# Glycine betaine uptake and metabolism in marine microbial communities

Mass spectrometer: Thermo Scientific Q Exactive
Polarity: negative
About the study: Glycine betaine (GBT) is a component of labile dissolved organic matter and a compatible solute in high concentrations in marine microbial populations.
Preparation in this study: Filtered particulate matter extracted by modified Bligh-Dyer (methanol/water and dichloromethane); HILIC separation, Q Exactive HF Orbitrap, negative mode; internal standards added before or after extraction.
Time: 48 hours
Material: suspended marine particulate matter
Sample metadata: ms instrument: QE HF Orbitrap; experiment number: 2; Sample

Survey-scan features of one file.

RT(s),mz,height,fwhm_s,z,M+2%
500,306.6786,2.8e5,51,-,-
500,147.0668,2.6e5,12,-,-
500,118.0401,2.4e5,17,-,-
500,146.0717,1.4e5,14,-,-
501,390.8220,9.0e4,6,-,-
502,151.0619,1.3e5,24,-,-
504,165.8939,1.5e5,19,-,-
505,302.6830,2.7e5,46,-,-
505,61.9985,2.5e5,17,-,-
506,61.0170,6.1e5,4,-,-
506,114.9353,4.1e5,21,-,-
506,224.8757,1.2e5,13,-,-
508,61.0270,3.0e5,22,-,-
508,303.8871,1.2e5,13,-,-
509,226.8737,1.6e5,15,-,-
509,140.9648,1.5e5,22,-,-
511,228.9319,2.3e5,22,-,-
511,228.0126,1.9e5,33,-,-
511,210.0593,1.4e5,9,-,-
511,146.0239,9.1e4,9,-,-
512,65.0134,5.1e5,6,-,-
512,92.0244,3.9e5,5,-,-
512,82.0399,3.5e5,15,-,-
512,68.0130,2.6e5,8,-,-
512,81.0447,2.4e5,16,-,-
512,188.9390,2.0e5,16,-,-
512,122.9666,1.9e5,16,-,-
512,99.0189,1.8e5,8,-,-
513,339.9047,3.5e5,39,-,-
513,163.8959,1.8e5,13,-,-
513,89.0233,9.7e4,9,-,-
514,90.9703,5.7e5,55,-,-
514,145.0512,4.9e5,6,-,-
514,123.0554,2.6e5,7,-,-
514,105.0448,2.6e5,7,-,-
514,136.0508,2.5e5,11,-,-
514,148.0508,2.3e5,12,-,-
514,133.0510,2.3e5,10,-,-
514,150.0665,2.2e5,12,-,-
514,138.0664,2.0e5,8,-,-
514,80.0106,1.9e5,54,-,-
514,164.0347,1.7e5,64,-,-
514,107.0434,1.6e5,7,-,-
515,162.9594,2.5e5,22,-,-
515,105.9348,1.1e5,6,-,-
517,117.9277,1.0e5,11,-,-
518,156.9425,2.5e5,26,-,-
518,222.9149,2.4e5,18,-,-
518,180.9576,2.1e5,22,-,-
518,246.9301,1.7e5,17,-,-
518,139.0157,1.3e5,16,-,-
518,262.9078,1.2e5,13,-,-
520,114.9353,3.1e5,17,-,-
520,172.0235,1.6e5,11,-,-
520,94.9920,1.2e5,23,-,-
521,74.9927,3.5e5,47,-,-
521,215.0138,1.3e5,7,-,-
521,136.0121,1.1e5,14,-,-
522,116.9276,6.1e5,25,-,-
522,175.0210,2.5e5,9,-,-
522,138.0189,1.1e5,9,-,-
523,210.0593,1.6e5,23,-,-
523,166.9569,1.0e5,14,-,-
524,85.0284,1.3e5,5,-,-
525,123.9011,4.6e5,14,-,-
525,125.8991,1.9e5,8,-,-
526,92.0243,3.9e5,6,-,-
526,148.0508,3.6e5,12,-,-
526,82.0287,3.4e5,8,-,-
526,105.0448,3.3e5,8,-,-
526,123.0554,3.1e5,8,-,-
526,111.0553,2.7e5,9,-,-
526,186.0781,2.7e5,9,-,-
526,150.0665,2.4e5,21,-,-
526,136.0508,2.3e5,16,-,-
526,95.0240,2.2e5,7,-,-
526,138.0664,2.1e5,21,-,-
526,346.8725,2.0e5,14,-,-
526,348.8700,1.8e5,11,-,-
526,124.0507,1.7e5,9,-,-
526,72.0080,1.1e5,7,-,-
526,146.0239,8.8e4,8,-,-
527,82.0399,3.1e5,7,-,-
527,65.0134,3.1e5,7,-,-
527,68.0131,2.7e5,9,-,-
527,122.0350,1.7e5,8,-,-
527,99.0189,1.4e5,7,-,-
527,146.0715,1.2e5,6,-,-
527,96.0080,1.1e5,21,-,-
528,87.0077,1.1e5,6,-,-
528,92.0495,9.9e4,23,-,-
529,163.0618,3.1e5,8,-,-
529,107.0434,2.2e5,9,-,-
529,172.8299,1.9e5,19,-,-
530,171.0670,4.4e5,6,-,-
530,131.0355,4.0e5,7,-,-
530,130.0401,3.9e5,9,-,-
530,121.0510,3.8e5,6,-,-
530,133.0511,3.6e5,8,-,-
530,157.0513,3.6e5,9,-,-
530,134.0351,3.4e5,8,-,-
530,118.0401,3.3e5,11,-,-
530,159.0669,3.2e5,6,-,-
530,170.8327,2.8e5,18,-,-
530,61.0047,2.6e5,7,-,-
530,147.0669,1.9e5,6,-,-
530,173.8283,1.7e5,19,-,-
530,121.0398,1.2e5,7,-,-
531,171.8309,4.4e5,18,-,-
532,63.9995,1.9e5,13,-,-
533,135.8939,2.8e5,34,-,-
533,168.8357,2.3e5,18,-,-
533,119.9459,1.8e5,15,-,-
533,132.8993,1.4e5,35,-,-
534,182.9296,2.7e5,9,-,-
534,60.9570,2.6e5,13,-,-
534,115.0391,1.1e5,44,-,-
536,61.0271,2.9e5,9,-,-
536,256.0597,1.3e5,16,-,-
536,146.0238,8.4e4,13,-,-
537,60.8696,4.8e5,9,-,-
537,177.0776,1.0e5,8,-,-
537,129.0912,8.6e4,7,-,-
537,208.9343,8.2e4,14,-,-
538,199.1700,1.0e5,28,-,-
539,293.1764,1.8e5,89,-,-
539,61.0054,1.5e5,11,-,-
539,187.0619,7.0e4,8,-,-
540,346.8917,2.4e5,20,-,-
540,164.8388,1.6e5,14,-,-
540,156.0426,1.6e5,10,-,-
540,137.9397,7.0e4,8,-,-
541,154.8801,1.1e5,21,-,-
542,289.0700,4.6e5,12,-,-
542,131.0354,3.7e5,7,-,-
542,228.0147,1.7e5,30,-,-
542,188.0926,1.5e5,14,-,-
542,189.0776,1.3e5,10,-,-
542,212.8393,1.0e5,16,-,-
542,161.0454,8.9e4,9,-,-
542,111.0554,8.1e4,16,-,-
542,102.0550,8.1e4,9,-,-
543,150.8859,2.3e5,31,-,-
543,291.0670,1.9e5,10,-,-
543,266.8044,1.8e5,27,-,-
543,257.9395,1.7e5,17,-,-
543,85.0284,1.2e5,24,-,-
544,60.8697,4.4e5,13,-,-
544,134.8827,4.0e5,23,-,-
544,61.0271,2.6e5,25,-,-
544,270.7985,2.1e5,17,-,-
544,156.9112,1.4e5,19,-,-
545,210.8422,1.4e5,20,-,-
545,260.7873,1.3e5,24,-,-
546,264.7815,1.6e5,24,-,-
547,96.9210,3.5e5,59,-,-
547,268.8014,2.4e5,24,-,-
547,262.7845,1.9e5,26,-,-
547,212.9479,1.7e5,19,-,-
547,201.1130,1.3e5,13,-,-
547,208.8451,1.1e5,20,-,-
547,248.0536,1.0e5,46,-,-
548,152.8829,2.6e5,17,-,-
549,204.8252,1.9e5,19,-,-
550,112.9221,2.0e5,35,-,-
550,156.9970,1.4e5,22,-,-
550,206.8222,1.1e5,17,-,-
550,266.7783,6.3e4,10,-,-
551,175.0613,1.5e5,14,-,-
551,81.0447,1.1e5,29,-,-
551,137.9397,9.6e4,13,-,-
551,256.0599,7.0e4,9,-,-
553,288.8775,2.5e5,45,-,-
553,202.8281,1.6e5,17,-,-
553,60.9669,1.5e5,15,-,-
553,177.8595,7.1e4,5,-,-
554,131.9979,9.0e4,5,-,-
555,146.0240,7.7e4,16,-,-
556,246.0575,2.3e5,50,-,-
556,74.9608,1.3e5,34,-,-
556,144.0559,1.1e5,15,-,-
556,146.0716,8.2e4,14,-,-
556,60.8697,4.7e5,6,-,-
556,162.8419,3.4e5,5,-,-
556,164.8393,2.9e5,4,-,-
556,228.0144,1.6e5,13,-,-
556,164.0347,1.0e5,8,-,-
556,178.8583,6.8e4,8,-,-
557,173.0818,1.2e5,17,-,-
557,198.0783,1.2e5,14,-,-
557,184.0624,7.8e4,6,-,-
558,82.0287,2.7e5,5,-,-
558,110.0349,2.0e5,9,-,-
558,60.9784,1.3e5,29,-,-
558,162.0667,1.2e5,17,-,-
558,93.0083,1.1e5,8,-,-
558,125.0347,1.0e5,15,-,-
558,138.0663,9.7e4,17,-,-
558,210.0593,9.2e4,4,-,-
558,189.0777,7.6e4,13,-,-
561,61.0011,5.7e5,4,-,-
561,172.0623,8.0e4,10,-,-
562,61.0052,1.3e5,5,-,-
563,196.0646,7.7e4,30,-,-
564,71.0127,1.5e5,21,-,-
564,152.9950,8.7e4,8,-,-
564,202.0732,8.6e4,9,-,-
565,162.8419,6.8e4,20,-,-
565,290.8747,5.8e4,16,-,-
565,154.8685,4.5e4,8,-,-
566,124.1209,7.9e4,12,-,-
566,213.0736,7.8e4,13,-,-
567,100.0394,4.0e4,6,-,-
568,115.0027,3.1e5,22,-,-
568,102.0550,5.4e4,7,-,-
569,268.9144,1.1e5,25,-,-
570,210.8993,1.4e5,48,-,-
570,164.0347,5.7e4,14,-,-
572,412.1485,1.2e5,13,-,-
572,217.1081,6.8e4,8,-,-
572,100.0030,5.6e4,9,-,-
572,171.0660,2.7e5,13,-,-
572,137.0348,7.0e4,17,-,-
572,113.0234,3.5e4,17,-,-
573,60.9831,5.4e5,9,-,-
573,60.8697,3.2e5,15,-,-
573,146.0716,5.0e4,11,-,-
573,123.0190,4.3e4,8,-,-
574,127.0755,1.2e5,10,-,-
574,61.9912,6.9e4,5,-,-
575,66.0086,7.6e4,7,-,-
575,202.0732,6.9e4,14,-,-
575,108.0193,6.4e4,7,-,-
575,152.8712,5.2e4,17,-,-
576,226.8687,1.2e5,28,-,-
576,61.0361,1.0e5,12,-,-
576,144.9692,5.2e4,15,-,-
576,225.0894,4.9e4,9,-,-
577,61.0015,3.3e5,8,-,-
577,179.0345,5.4e4,9,-,-
578,130.9244,1.2e5,35,-,-
578,105.0182,4.0e4,7,-,-
579,93.0083,8.6e4,10,-,-
579,172.9254,4.1e4,16,-,-
580,162.9817,4.3e4,15,-,-
581,140.9750,1.4e5,17,-,-
581,142.9721,1.4e5,21,-,-
581,228.8658,1.3e5,27,-,-
581,212.8960,6.0e4,16,-,-
581,270.9110,5.1e4,19,-,-
581,233.1547,5.1e4,14,-,-
582,172.0068,3.8e4,11,-,-
583,136.8622,4.2e5,62,-,-
583,74.9390,1.9e5,20,-,-
583,87.9715,1.5e5,19,-,-
583,180.8592,1.5e5,5,-,-
583,89.9685,1.2e5,9,-,-
583,177.8595,8.9e4,7,-,-
583,90.0086,8.9e4,7,-,-
583,174.8605,8.2e4,10,-,-
583,138.8593,8.1e4,23,-,-
583,100.0029,5.3e4,8,-,-
583,149.0458,5.0e4,7,-,-
583,125.8990,4.3e4,7,-,-
583,108.9187,3.6e4,6,-,-
584,112.9983,3.0e5,62,-,-
584,230.8629,5.5e4,15,-,-
584,208.9024,2.0e5,44,-,-
584,195.9758,1.4e5,16,-,-
584,193.9788,9.9e4,19,-,-
584,173.0462,6.6e4,11,-,-
584,161.0460,3.7e4,15,-,-
585,148.8906,1.0e5,38,-,-
588,148.8630,4.9e5,7,-,-
588,286.8804,3.1e5,9,-,-
588,206.8222,1.4e5,6,-,-
588,202.8281,1.3e5,5,-,-
589,112.9846,2.8e5,40,-,-
589,204.8252,2.2e5,4,-,-
589,184.0069,2.2e5,45,-,-
589,264.7814,1.7e5,4,-,-
589,92.9588,1.3e5,9,-,-
589,208.8450,7.5e4,5,-,-
590,134.8827,4.8e5,7,-,-
590,112.9221,2.4e5,12,-,-
590,262.7845,2.0e5,5,-,-
590,88.0029,2.0e5,34,-,-
590,268.8013,2.0e5,5,-,-
590,150.8858,1.8e5,5,-,-
590,108.9364,1.5e5,10,-,-
590,60.9664,1.3e5,13,-,-
590,210.8421,1.1e5,5,-,-
590,166.0364,9.8e4,7,-,-
591,110.9250,3.8e5,5,-,-
591,187.0972,3.2e5,12,-,-
591,152.8829,2.6e5,6,-,-
591,126.9027,2.1e5,54,-,-
591,135.8939,1.9e5,9,-,-
591,159.9047,1.9e5,4,-,-
591,270.7986,1.5e5,5,-,-
591,266.8042,1.4e5,4,-,-
591,257.9394,1.1e5,9,-,-
591,137.0347,1.1e5,4,-,-
591,162.8418,9.0e4,6,-,-
591,164.8387,7.3e4,7,-,-
592,171.8309,3.4e5,6,-,-
592,170.8327,3.1e5,8,-,-
592,133.0511,2.5e5,9,-,-
592,172.8299,1.7e5,8,-,-
592,137.8908,6.0e4,9,-,-
593,130.0402,3.1e5,9,-,-
593,168.8357,2.3e5,8,-,-
594,145.0512,5.1e5,13,-,-
594,60.9799,4.6e5,6,-,-
594,120.0558,2.8e5,12,-,-
594,107.0434,2.6e5,8,-,-
594,87.0440,2.5e5,78,-,-
594,61.0047,2.3e5,5,-,-
594,186.0782,2.2e5,12,-,-
594,65.0134,2.1e5,12,-,-
594,122.0350,2.0e5,16,-,-
594,95.0240,1.8e5,10,-,-
594,147.0668,1.8e5,9,-,-
594,110.0350,1.6e5,13,-,-
594,175.0620,1.3e5,14,-,-
594,144.0560,1.3e5,13,-,-
594,172.0623,1.2e5,10,-,-
594,160.0511,1.2e5,8,-,-
594,187.0615,1.2e5,17,-,-
594,173.0826,1.1e5,12,-,-
594,189.0777,8.6e4,12,-,-
595,348.8702,1.9e5,34,-,-
595,107.0240,1.7e5,14,-,-
595,146.0239,1.2e5,23,-,-
595,138.0189,1.0e5,17,-,-
595,119.9461,8.8e4,6,-,-
596,61.0045,2.3e5,12,-,-
596,129.0912,1.6e5,15,-,-
596,127.8964,1.1e5,8,-,-
597,61.0170,5.0e5,6,-,-
597,131.0355,3.3e5,8,-,-
597,118.0401,3.2e5,8,-,-
597,60.9790,3.0e5,21,-,-
597,275.0755,2.9e5,11,-,-
597,198.0783,1.7e5,8,-,-
597,117.0183,1.6e5,60,-,-
597,92.0495,1.3e5,21,-,-
597,162.0667,1.3e5,11,-,-
597,89.0233,1.1e5,16,-,-
598,78.9177,1.8e5,15,-,-
598,213.0737,1.2e5,12,-,-
598,129.0548,1.2e5,15,-,-
598,199.1700,1.1e5,25,-,-
598,346.8724,2.2e5,14,-,-
598,87.0077,1.9e5,72,-,-
598,228.0119,1.9e5,13,-,-
599,125.8990,2.1e5,13,-,-
599,101.0233,1.7e5,33,-,-
599,60.9586,1.4e5,9,-,-
599,114.0187,1.3e5,23,-,-
601,154.0173,4.8e5,11,-,-
601,102.0550,1.5e5,14,-,-
602,123.9011,4.9e5,51,-,-
602,115.0755,2.9e5,25,-,-
602,312.9021,1.7e5,32,-,-
602,328.8797,1.5e5,22,-,-
603,85.0284,1.9e5,33,-,-
604,159.0668,2.9e5,10,-,-
604,414.1639,2.4e5,12,-,-
604,60.9734,1.4e5,9,-,-
605,145.0512,5.7e5,7,-,-
605,91.0291,5.4e5,6,-,-
605,148.0508,3.7e5,7,-,-
605,92.0243,2.7e5,27,-,-
605,136.0508,2.6e5,6,-,-
605,105.0448,2.4e5,18,-,-
605,123.0554,2.3e5,8,-,-
605,76.9689,1.5e5,15,-,-
605,125.0347,1.2e5,30,-,-
606,71.0127,4.1e5,17,-,-
606,168.0238,1.6e5,9,-,-
606,189.0026,1.1e5,7,-,-
606,129.0548,9.6e4,11,-,-
607,129.0184,3.8e5,13,-,-
607,116.9335,1.4e5,12,-,-
609,283.2647,5.3e5,120,-,-
609,182.0315,2.8e5,12,-,-
609,136.0324,1.1e5,9,-,-
609,143.0706,8.5e4,6,-,-
610,171.1384,1.5e5,31,-,-
610,256.8908,1.3e5,12,-,-
612,166.0537,4.8e5,69,-,-
612,60.9567,2.9e5,27,-,-
613,61.0271,3.4e5,25,-,-
613,89.0233,9.8e4,6,-,-
613,114.9352,2.4e5,38,-,-
614,133.0511,1.8e5,8,-,-
614,122.0349,1.6e5,5,-,-
615,157.0512,3.0e5,7,-,-
616,284.2681,1.3e5,35,-,-
